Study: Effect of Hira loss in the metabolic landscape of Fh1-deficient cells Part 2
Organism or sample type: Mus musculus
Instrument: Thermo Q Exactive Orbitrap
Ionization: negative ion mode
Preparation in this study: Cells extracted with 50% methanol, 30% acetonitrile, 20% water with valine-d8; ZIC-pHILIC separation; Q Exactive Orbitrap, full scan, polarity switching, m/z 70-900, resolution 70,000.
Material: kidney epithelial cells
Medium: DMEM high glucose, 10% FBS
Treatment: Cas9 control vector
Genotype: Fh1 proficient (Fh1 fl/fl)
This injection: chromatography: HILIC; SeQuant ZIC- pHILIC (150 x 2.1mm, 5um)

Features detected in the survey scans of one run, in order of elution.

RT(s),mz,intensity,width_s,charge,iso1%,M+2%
445,295.984,1.9e5,33,-,-,-
445,191.129,1.0e5,10,-,-,-
445,476.142,9.8e4,14,-,-,-
445,211.084,8.4e4,16,-,-,-
447,215.019,4.5e5,22,-,-,-
447,360.131,3.8e5,16,-,-,-
447,215.050,3.5e5,27,-,-,-
447,136.863,1.5e5,61,-,-,-
447,209.067,9.6e4,10,-,-,-
447,172.830,9.2e4,24,-,-,-
447,602.243,9.0e4,14,-,-,-
447,96.960,8.9e4,11,-,-,-
448,92.928,9.7e5,25,-,-,-
448,101.024,5.5e5,5,-,-,-
448,214.999,3.7e5,17,-,-,-
448,217.021,3.6e5,22,-,-,-
448,215.016,3.5e5,21,-,-,-
448,217.019,3.5e5,26,-,-,-
448,215.063,3.1e5,12,-,-,-
448,170.833,1.6e5,53,-,-,-
448,217.012,1.4e5,26,-,-,-
448,252.066,1.3e5,23,-,-,-
448,216.998,1.2e5,16,-,-,-
448,308.058,1.1e5,38,-,-,-
448,98.974,9.9e4,11,-,-,-
449,113.025,7.2e5,19,-,-,-
449,246.110,5.1e5,30,-,-,-
449,215.066,4.5e5,16,-,-,-
449,279.099,2.1e5,20,-,-,-
449,215.120,1.8e5,20,-,-,-
449,217.016,1.6e5,25,-,-,-
449,217.061,1.5e5,12,-,-,-
449,274.105,9.7e4,6,-,-,-
449,88.049,8.9e4,10,-,-,-
449,243.087,8.8e4,19,-,-,-
450,449.114,9.1e5,30,1,23,35
450,143.035,4.6e5,22,-,-,-
450,384.126,2.9e5,19,-,-,-
450,217.047,2.7e5,7,-,-,-
450,139.007,2.5e5,10,-,-,-
